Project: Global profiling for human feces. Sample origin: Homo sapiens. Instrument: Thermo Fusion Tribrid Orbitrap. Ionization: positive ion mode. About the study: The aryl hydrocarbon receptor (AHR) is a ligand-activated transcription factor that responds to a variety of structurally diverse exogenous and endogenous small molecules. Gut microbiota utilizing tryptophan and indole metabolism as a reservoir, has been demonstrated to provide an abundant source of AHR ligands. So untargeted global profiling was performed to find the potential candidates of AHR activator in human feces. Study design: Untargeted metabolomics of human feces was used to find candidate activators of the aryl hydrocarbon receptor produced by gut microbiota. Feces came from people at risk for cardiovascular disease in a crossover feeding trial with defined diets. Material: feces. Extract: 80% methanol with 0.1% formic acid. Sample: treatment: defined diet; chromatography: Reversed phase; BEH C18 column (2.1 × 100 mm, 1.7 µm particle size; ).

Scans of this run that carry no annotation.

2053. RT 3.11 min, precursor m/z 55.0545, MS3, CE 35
- TOP: 51.803

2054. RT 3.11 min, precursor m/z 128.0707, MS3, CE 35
- TOP: 57.277, 57.900, 60.517, 61.544, 61.719, 63.681, 66.223, 66.362, 68.646, 70.732, 71.605, 77.433, 80.937, 82.643, 86.141, 87.519, 91.989, 105.190, 115.459
- HIGH: 52.000, 55.956

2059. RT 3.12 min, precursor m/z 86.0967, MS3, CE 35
- TOP: 57.058
- HIGH: 56.050, 69.070, 86.096
- MID: 64.712, 64.719, 72.610

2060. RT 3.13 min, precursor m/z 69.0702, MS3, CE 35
- TOP: 58.072

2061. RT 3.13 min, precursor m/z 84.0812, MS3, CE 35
- TOP: 55.826, 62.267, 75.880

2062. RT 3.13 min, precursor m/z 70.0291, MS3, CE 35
- TOP: 70.029
- HIGH: 50.961, 53.034, 54.370, 57.052, 57.102, 58.965, 59.413, 59.944, 61.898, 62.664, 65.610
- MID: 53.316

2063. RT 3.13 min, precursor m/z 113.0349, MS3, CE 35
- TOP: 50.138, 52.929, 54.458, 56.857, 61.549, 62.384, 63.494, 83.903

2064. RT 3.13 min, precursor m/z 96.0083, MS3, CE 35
- TOP: 68.013, 68.355, 89.321

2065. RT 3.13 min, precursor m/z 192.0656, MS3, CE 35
- TOP: 148.175, 178.267, 178.300
- HIGH: 68.145, 86.083, 98.126, 168.874

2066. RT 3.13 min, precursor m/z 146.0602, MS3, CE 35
- TOP: 146.060
- MID: 125.453

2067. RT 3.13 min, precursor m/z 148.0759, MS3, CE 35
- TOP: 79.712, 134.314, 148.076

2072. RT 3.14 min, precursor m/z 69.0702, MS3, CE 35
- TOP: 50.268, 51.957, 55.323, 55.351, 58.434, 61.797, 64.195
- HIGH: 51.552, 57.799, 59.781, 67.106

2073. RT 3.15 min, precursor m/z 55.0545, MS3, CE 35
- TOP: 55.143

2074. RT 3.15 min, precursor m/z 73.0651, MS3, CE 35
- TOP: 51.096, 53.429, 54.895, 55.054, 55.611, 57.686, 58.314, 60.407, 61.076, 62.732, 69.631, 69.871, 71.280

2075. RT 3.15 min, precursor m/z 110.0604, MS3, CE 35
- TOP: 110.061
- HIGH: 72.791, 82.066

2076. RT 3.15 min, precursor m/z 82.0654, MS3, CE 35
- TOP: 82.066
- HIGH: 67.042

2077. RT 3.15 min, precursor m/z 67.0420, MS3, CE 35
- TOP: 67.043

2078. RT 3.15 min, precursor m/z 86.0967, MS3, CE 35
- TOP: 86.096
- MID: 68.221, 69.070, 72.663

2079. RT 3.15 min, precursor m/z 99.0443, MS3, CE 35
- TOP: 56.057, 57.021, 57.101, 57.900, 58.509, 60.789, 66.270, 66.594, 67.003, 69.347, 69.562, 75.126, 79.044, 80.367, 81.522, 82.337, 82.347, 84.908, 86.057, 89.558, 90.034, 91.541, 91.888, 93.517, 95.925

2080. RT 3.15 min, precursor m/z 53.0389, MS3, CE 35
- TOP: 51.496

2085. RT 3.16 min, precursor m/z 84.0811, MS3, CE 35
- TOP: 84.081
- HIGH: 56.050
- LOW: 53.762, 54.231, 55.055, 61.771, 69.057, 82.066

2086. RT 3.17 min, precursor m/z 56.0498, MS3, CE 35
- TOP: 50.734, 51.456

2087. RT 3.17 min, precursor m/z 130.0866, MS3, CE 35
- TOP: 51.341, 52.663, 54.848, 57.927, 58.409, 61.285, 64.544, 67.928, 68.086, 74.131, 78.869, 78.900, 80.154, 85.061, 93.069, 93.401, 95.289, 105.322, 106.043, 108.100, 109.371, 111.882, 116.292, 122.287, 125.938, 125.997
- HIGH: 70.886, 86.138

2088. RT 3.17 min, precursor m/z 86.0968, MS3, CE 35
- TOP: 50.562, 50.869, 50.956, 51.687, 52.977, 53.235, 54.369, 54.938, 57.316, 63.312, 64.533, 68.347, 68.377, 68.833, 72.110, 75.142, 75.381, 86.097
- HIGH: 51.475, 77.401

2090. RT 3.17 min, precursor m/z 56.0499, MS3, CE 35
- TOP: 51.118, 51.388, 51.393, 51.489, 52.722

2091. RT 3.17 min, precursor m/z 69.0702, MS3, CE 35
- TOP: 51.074, 56.551, 56.720, 57.494, 57.985, 59.264, 61.264, 63.309

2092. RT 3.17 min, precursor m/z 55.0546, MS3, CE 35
- TOP: 50.052, 51.180, 52.401

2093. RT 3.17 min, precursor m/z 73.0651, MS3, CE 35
- TOP: 50.454, 53.183, 55.055, 55.838, 59.793, 60.979, 64.708, 64.998, 65.984, 69.040
- HIGH: 58.658, 61.062, 62.784, 67.593, 68.446

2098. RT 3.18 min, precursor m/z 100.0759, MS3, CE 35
- TOP: 100.076
- HIGH: 56.050
- MID: 82.065
- LOW: 55.055, 58.029, 80.330

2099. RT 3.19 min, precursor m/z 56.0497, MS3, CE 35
- TOP: 56.050
- MID: 50.995
